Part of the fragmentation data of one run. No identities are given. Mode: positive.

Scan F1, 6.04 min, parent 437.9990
213.1644;5,250.1008;4,251.1376;4,274.9969;7,287.0148;7
289.0081;100,290.0109;14,300.0041;15,301.0057;9,332.9819;6
333.9885;59,334.9919;9,335.9851;9,369.2764;5

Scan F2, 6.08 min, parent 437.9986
201.9736;3,250.9658;4,274.9915;8,276.9330;4,277.9374;4
287.0146;7,289.0079;100,290.0158;17,300.0023;5,301.0074;3
307.0182;10,333.9893;28,334.9921;10,335.9904;3

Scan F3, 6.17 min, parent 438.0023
232.9619;7,264.9288;5,274.9908;7,276.0005;8,276.9373;6
289.0082;100,290.0109;23,291.0087;8,292.9993;5,300.0060;9
307.0205;14,320.9989;5,333.9868;41,334.9854;6

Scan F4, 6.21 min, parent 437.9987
82.0638;8,180.0728;5,191.9770;6,210.0799;6,285.9946;5
287.0099;7,289.0087;100,290.0138;19,291.0043;9,300.0000;7
301.0067;7,307.0200;5,333.9889;31,377.9812;6

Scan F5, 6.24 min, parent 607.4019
112.0501;3,183.0623;3,279.2298;14,288.1995;5,294.1798;4
295.1015;4,295.1200;4,330.1293;4,332.1785;3,337.1054;5
337.2334;15,338.1106;4,605.4156;4,607.4036;100

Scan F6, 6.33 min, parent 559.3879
270.1844;42,271.1885;10,272.2000;100,273.2035;21,274.2082;2
288.1948;100,289.1981;23,290.2025;2,292.1660;3

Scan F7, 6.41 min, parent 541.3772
270.1835;100,271.1873;21,272.1990;83,273.2032;11

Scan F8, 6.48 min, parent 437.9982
229.1089;4,232.9596;5,242.1553;3,274.9943;8,276.9313;9
287.0117;8,289.0089;100,290.0125;12,298.9965;3,299.9979;8
301.0109;8,333.9883;52,334.9899;5,335.9835;6

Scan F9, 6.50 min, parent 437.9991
102.0686;5,146.0599;5,274.9912;17,275.9984;5,289.0082;100
290.0111;20,291.0023;10,300.0090;6,302.9509;5,307.0177;8
320.9998;6,333.9878;38,334.9913;8,336.1536;6

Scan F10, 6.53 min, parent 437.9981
138.0329;3,232.9617;3,274.9912;6,276.9310;4,282.9611;3
287.0124;9,289.0081;100,290.0087;12,291.0042;4,300.0005;4
307.0224;8,333.9866;43,334.9914;11,377.9731;4

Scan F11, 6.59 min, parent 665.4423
99.1193;1,184.0712;1,254.0453;1,276.9346;2,313.2728;1
330.6570;1,333.9881;1,336.1157;1,371.1555;1,428.6764;1
486.7968;1,534.7466;1,645.3206;1,665.4437;100

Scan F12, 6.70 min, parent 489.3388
95.0892;4,154.1308;3,161.0556;3,174.1026;3,189.0017;3
232.0678;5,232.1436;3,288.1952;5,305.1576;3,333.9948;3
359.6866;3,427.1135;3,446.1478;5,489.3401;100

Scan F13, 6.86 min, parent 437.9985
146.0643;10,156.9619;7,191.9739;8,274.9950;10,276.9323;13
287.0126;12,289.0088;100,290.0129;11,291.0054;12,299.9980;8
301.0080;10,307.0217;12,333.9877;31,334.9948;7

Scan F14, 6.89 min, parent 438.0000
133.0875;4,289.0086;100,290.0142;8,291.0114;9,293.1415;7
299.9973;7,301.0099;7,307.0203;10,308.0191;4,331.9939;4
332.9885;5,333.9884;40,334.9853;4,436.2676;6

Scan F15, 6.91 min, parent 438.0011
89.0587;6,102.0676;3,133.0874;7,274.9950;7,287.0137;4
289.0086;100,290.0135;15,291.0078;4,301.0128;3,307.0199;11
308.0222;4,333.9894;34,334.9952;3,436.2664;3

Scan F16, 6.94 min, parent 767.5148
134.0886;1,184.0726;1,212.0804;1,274.9446;1,276.9454;1
338.8721;1,341.3131;1,421.2425;1,624.4949;1,627.5358;2
664.3349;1,674.8984;1,765.5773;1,767.5118;100

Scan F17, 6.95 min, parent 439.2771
232.0574;5,274.9968;8,276.9305;6,289.0078;100,290.0111;14
291.0062;8,293.0056;5,300.0005;9,307.0174;7,332.9799;5
333.9893;26,334.9907;7,335.9813;5,439.2813;9

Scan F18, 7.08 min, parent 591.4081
153.1262;1,159.0125;1,171.1139;1,232.0611;13,238.1184;1
260.1669;1,293.2055;1,313.1775;1,363.2199;1,385.2040;1
401.1680;1,439.7818;1,585.0099;1,591.4070;100

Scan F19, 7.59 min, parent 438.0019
73.0280;6,102.9839;11,146.0599;11,168.0082;7,193.0177;6
274.9928;14,289.0082;100,290.0115;20,291.0039;13,301.0093;11
307.0223;9,333.9868;32,334.9908;9,335.9988;6

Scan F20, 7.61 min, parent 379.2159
74.9917;6,102.9856;29,120.9945;100,121.9970;5,122.9892;4
127.0308;4,127.0766;5,130.1224;4,136.9278;3,179.1031;4
193.0175;20,235.1497;3,256.1202;3,305.8732;4

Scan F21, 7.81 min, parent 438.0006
69.0696;6,181.1243;8,226.1441;6,233.1144;7,274.9926;15
289.0073;100,290.0141;14,291.0077;5,331.9937;8,332.9815;6
333.9901;29,334.9900;5,382.2344;5,417.1951;5

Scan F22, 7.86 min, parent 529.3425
186.0898;5,242.1530;11,260.1640;7,270.1845;19,271.1894;8
288.1980;5,301.0945;5,385.1975;10,509.3265;5,511.3310;100
512.3346;36,513.3290;6,527.3231;6,529.3417;9

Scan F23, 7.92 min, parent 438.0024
109.1005;4,164.0829;5,274.9967;14,287.0148;7,289.0100;100
290.0184;5,291.0114;7,295.2293;5,301.0076;10,307.0222;12
332.9846;7,333.9917;30,334.9955;8,335.9868;8

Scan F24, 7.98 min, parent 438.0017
118.0876;11,260.1658;9,274.9937;10,276.9348;18,289.0092;100
290.0101;13,291.0103;8,293.0066;8,300.0017;7,307.0201;10
321.0010;15,333.9896;63,334.9963;16,436.3403;8

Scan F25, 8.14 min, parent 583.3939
81.0327;4,122.0693;5,183.1054;3,288.2007;3,289.0111;3
385.0828;5,399.3036;3,440.0314;3,442.0394;5,525.8987;4
526.8965;4,527.8931;3,555.8346;3,583.3942;100

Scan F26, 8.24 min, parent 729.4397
184.0711;9,239.1610;6,315.1057;26,316.1074;3,385.2184;3
437.3251;20,438.3257;7,531.2792;11,583.3828;12,584.3846;4
589.5162;4,590.5218;3,591.5365;9,729.4402;100

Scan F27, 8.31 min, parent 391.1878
107.0854;5,111.0792;4,116.9951;6,149.0224;10,150.9788;17
181.1268;6,184.1693;4,223.0013;9,224.1089;7,256.2483;5
313.0318;4,319.1642;5,389.3032;5,391.1891;100

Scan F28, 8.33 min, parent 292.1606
146.0616;5,159.0675;100,160.0721;8,163.0995;8,164.1041;4
173.0830;17,188.1060;4,221.1274;7,235.1460;3,242.1521;8
255.1233;4,256.1504;11,278.1494;4,292.1618;11

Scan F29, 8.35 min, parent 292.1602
159.0667;100,160.0717;6,163.0988;10,173.0823;11,179.0838;5
185.0807;3,221.1298;4,228.1366;3,235.1436;7,242.1540;4
255.1250;4,256.1526;3,278.1476;4,292.1615;13

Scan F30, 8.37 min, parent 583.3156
242.1186;1,270.1844;1,286.1798;1,288.1950;1,289.1964;1
322.1814;2,345.1596;10,346.1631;2,435.3052;1,511.2957;1
555.2827;1,581.3033;1,581.3666;2,583.3149;100

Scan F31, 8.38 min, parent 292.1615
145.0518;5,159.0668;100,160.0708;5,163.0973;11,172.0763;5
173.0827;23,179.0823;4,192.0828;4,221.1295;5,227.1247;5
242.1371;4,255.1275;5,278.1444;4,292.1620;9

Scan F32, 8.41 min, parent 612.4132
126.0971;3,161.1415;2,172.9704;2,175.1323;4,184.2039;2
235.0961;2,269.1363;2,288.1946;3,315.2170;2,354.2790;2
389.2573;4,394.2677;2,576.4392;2,612.4133;100

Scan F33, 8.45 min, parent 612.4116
81.0338;5,157.1038;3,186.2238;5,226.1283;3,302.2487;3
354.2871;3,365.2041;4,376.1399;3,394.3610;3,412.2471;3
426.3362;5,576.4109;3,609.3369;3,612.4129;100

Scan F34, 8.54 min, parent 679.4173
104.9910;1,129.0527;1,184.0728;8,191.1420;1,219.1732;1
238.0041;1,243.1052;1,289.0161;1,395.1508;1,411.2310;1
444.2938;1,677.4103;1,677.4809;1,679.4186;100

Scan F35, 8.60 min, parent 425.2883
87.0810;6,103.0370;6,136.0724;8,138.0575;7,149.0218;7
153.0891;7,155.0726;7,181.0869;8,184.0758;6,230.1788;8
231.0296;6,259.9616;7,378.1988;7,425.2861;100

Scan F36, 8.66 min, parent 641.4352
175.1312;2,215.1454;4,256.1350;2,271.0557;2,278.1388;2
283.2635;2,297.8830;2,329.0933;2,389.2511;3,390.2549;2
439.3393;2,447.2959;3,519.2509;3,641.4330;100

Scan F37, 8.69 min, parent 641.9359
85.0989;4,115.0748;4,117.0939;3,229.1621;3,243.0491;3
258.1833;3,288.1954;3,516.2954;3,561.3525;3,576.4401;3
584.3629;3,622.4267;5,636.8826;3,641.9370;100

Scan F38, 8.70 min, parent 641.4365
87.0460;2,167.0140;4,190.0316;2,195.0933;2,255.1567;2
272.1957;2,283.2633;4,319.0669;2,326.2782;2,331.2060;3
447.2940;2,499.4014;2,621.4272;2,641.4357;100

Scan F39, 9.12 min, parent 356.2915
95.0845;2,100.0735;6,118.0836;3,159.0655;2,184.8942;3
191.0217;2,212.0822;3,243.1386;2,296.2978;2,301.2015;2
343.1747;2,356.2943;100

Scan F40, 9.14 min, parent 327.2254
95.0830;29,98.9832;53,172.0439;30,184.8871;64,186.2237;59
187.2246;100,208.0988;30,210.0836;57,268.2611;45,284.2940;79
285.3017;44,286.3011;44,311.3157;33,327.2291;79

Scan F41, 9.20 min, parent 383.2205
127.1102;37,155.0468;36,159.0757;50,162.9108;31,172.0727;29
186.0867;29,193.0794;39,215.0367;29,232.0524;32,235.0937;35
301.2097;44,324.3252;60,366.0954;56,383.2218;100

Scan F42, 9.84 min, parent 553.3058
236.1270;22,260.1660;8,270.1837;6,279.1572;4,362.2321;4
363.1725;11,366.2670;4,391.2821;34,392.2852;5,419.2332;4
550.6292;6,551.3960;5,551.6323;36,553.3051;100

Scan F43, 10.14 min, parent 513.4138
151.1513;1,175.0637;1,251.0477;3,252.0476;1,270.1525;1
307.1103;13,325.1148;1,363.1741;22,364.1732;4,419.2355;7
420.2442;1,475.2991;4,511.3997;1,513.4126;100

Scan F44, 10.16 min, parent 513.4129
121.0639;2,136.0281;2,211.0950;2,251.0447;8,260.1616;3
289.1970;2,307.1086;22,363.1713;28,364.1726;4,419.2307;7
420.2398;2,468.3827;2,511.3944;4,513.4108;100

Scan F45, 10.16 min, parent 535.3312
251.0467;20,282.2784;6,307.1093;44,308.1135;7,363.1712;100
364.1764;26,365.1759;3,419.2323;27,420.2374;10,441.2131;5
475.2965;4,476.3010;4,497.2806;38,498.2842;9

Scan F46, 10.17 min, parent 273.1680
130.0689;6,159.0662;6,175.0608;18,188.0723;5,232.0609;10
256.1405;9,273.1671;100

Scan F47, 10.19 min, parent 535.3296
251.0458;17,282.2788;8,307.1086;38,308.1118;8,363.1703;100
364.1733;21,419.2329;34,420.2380;7,441.2134;5,457.3521;4
475.2934;13,476.2948;5,497.2774;53,498.2787;6

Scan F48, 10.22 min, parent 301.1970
70.0717;8,109.1017;8,118.0734;7,120.0817;7,136.0922;10
137.1320;6,165.1123;6,188.0716;8,201.0771;6,224.1486;7
241.1446;5,255.2206;8,260.1665;6,301.1985;100

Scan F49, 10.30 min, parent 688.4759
216.1011;4,234.1508;2,251.0908;7,262.1375;3,288.1227;2
290.1389;3,308.1494;8,516.3325;6,572.3967;3,576.3474;7
628.4561;11,629.4586;5,686.4553;15,688.4739;100

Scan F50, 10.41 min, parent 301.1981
86.0586;6,105.0377;5,117.0700;6,159.1154;8,205.1592;6
301.1982;100

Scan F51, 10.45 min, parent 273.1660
135.1190;5,145.1006;5,156.0779;6,159.0679;6,175.0626;8
176.0650;9,188.0702;6,199.0646;6,212.0809;5,231.1253;7
232.0564;7,233.0630;5,273.1678;100

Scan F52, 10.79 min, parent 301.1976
117.0659;6,163.1072;5,200.0332;7,209.1143;7,255.1575;6
301.1952;100

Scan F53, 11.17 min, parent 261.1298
104.0478;5,121.0758;6,147.0665;10,160.0679;6,175.0607;100
176.0669;8,186.0908;6,187.1339;6,188.0724;12,261.1264;20

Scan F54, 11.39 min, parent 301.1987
119.0853;12,126.0672;6,165.0867;6,255.1613;6,301.1992;100

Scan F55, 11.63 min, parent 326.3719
71.0813;2,157.0820;2,184.2051;5,186.2184;19,187.2210;3
205.1160;2,238.0982;2,243.1140;2,307.1810;2,326.3732;100

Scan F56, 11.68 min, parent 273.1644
162.0469;5,175.0593;7,186.0876;5,232.0570;15,271.1548;5
273.1633;100

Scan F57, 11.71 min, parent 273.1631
159.0686;9,160.0765;10,172.0620;5,175.0612;7,232.0585;9
273.1639;100

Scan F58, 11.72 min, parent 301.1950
157.0793;6,184.1745;6,301.1971;100

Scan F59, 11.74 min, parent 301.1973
120.1010;5,159.1134;5,188.1517;5,214.0796;6,215.0852;5
255.1601;9,301.1972;100

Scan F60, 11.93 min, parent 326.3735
157.0928;4,184.2043;3,186.2193;14,187.2228;2,188.2280;2
245.9577;3,326.3742;100

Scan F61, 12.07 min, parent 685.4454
123.0506;2,217.0354;1,399.1696;1,530.4291;1,589.3843;1
682.9799;2,685.4460;100

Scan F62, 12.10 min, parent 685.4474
123.0437;1,327.0803;1,361.2000;1,666.8004;1,683.2638;1
683.4443;2,685.4468;100

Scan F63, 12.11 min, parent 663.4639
171.1378;4,217.1054;4,375.2105;4,439.2094;18,440.2138;8
495.2746;100,496.2758;35,516.7260;4,551.3387;74,552.3458;21
553.3463;14,607.4006;47,608.4042;24,663.4628;23

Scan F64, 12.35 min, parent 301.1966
130.0485;6,133.0655;6,142.1171;5,159.1169;5,183.1747;6
187.2217;5,243.1582;5,253.1400;5,301.1969;100

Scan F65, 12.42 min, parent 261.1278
175.0605;100,188.0670;16,261.1271;49

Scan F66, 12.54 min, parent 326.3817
57.0697;1,80.9473;1,109.9699;1,152.9677;1,157.0851;2
167.0665;1,167.1167;1,184.2081;3,186.1017;1,186.2230;28
187.2271;3,195.0466;1,245.9635;1,326.3806;100

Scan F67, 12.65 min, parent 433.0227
104.9960;100,106.0007;3,187.0025;99,188.0067;5,269.0091;15

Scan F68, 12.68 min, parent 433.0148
104.9943;100,105.9985;2,186.9993;90,188.0021;3,269.0045;18

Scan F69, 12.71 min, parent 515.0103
104.9922;53,186.9956;100,187.9987;5,268.9992;47,270.0028;4

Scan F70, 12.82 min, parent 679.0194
104.9931;15,186.9962;50,187.9998;2,269.0004;100,270.0062;5
351.0053;5,433.0077;13,515.0151;4

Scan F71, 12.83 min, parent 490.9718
62.9832;5,80.9482;9,104.9940;56,120.0045;9,134.0200;5
162.0542;10,162.9583;6,164.0321;18,167.0119;5,186.9982;100
188.0059;8,244.9589;48,269.0042;30,364.1787;6

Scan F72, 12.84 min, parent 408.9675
80.9497;17,82.9467;5,104.9934;100,120.0050;4,161.0216;6
162.0524;12,162.9550;5,163.0382;7,164.0324;26,164.0621;4
186.9991;47,244.9602;19,246.9563;8,269.0038;15

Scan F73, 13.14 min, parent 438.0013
146.0641;7,146.0997;8,170.9679;6,229.0089;11,232.9581;6
256.1102;6,274.9922;10,289.0092;100,290.0104;16,300.0039;12
301.0101;6,307.0206;9,308.0219;7,333.9894;30

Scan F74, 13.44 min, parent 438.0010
156.9612;9,273.9885;12,274.9930;21,277.9391;7,287.0129;7
287.9957;14,289.0077;100,290.0099;36,291.0055;13,299.9962;17
301.0073;8,307.0173;15,333.9887;48,335.9874;14

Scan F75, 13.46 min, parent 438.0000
120.9602;5,146.0572;5,155.9816;4,166.1016;5,216.9502;6
275.9929;6,287.0094;5,289.0078;100,290.0120;16,295.1942;5
299.9971;4,307.0271;4,332.9872;6,333.9903;24

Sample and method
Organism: Pseudomonas aeruginosa
Acquired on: impact
Preparation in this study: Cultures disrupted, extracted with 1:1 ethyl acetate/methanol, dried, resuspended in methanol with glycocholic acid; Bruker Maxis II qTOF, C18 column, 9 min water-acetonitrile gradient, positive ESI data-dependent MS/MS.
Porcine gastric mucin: none
Time: 72 h
Setting: static 24-well plate, 37 C
Medium: SCFM1 artificial sputum medium
Strain: PAO1
Data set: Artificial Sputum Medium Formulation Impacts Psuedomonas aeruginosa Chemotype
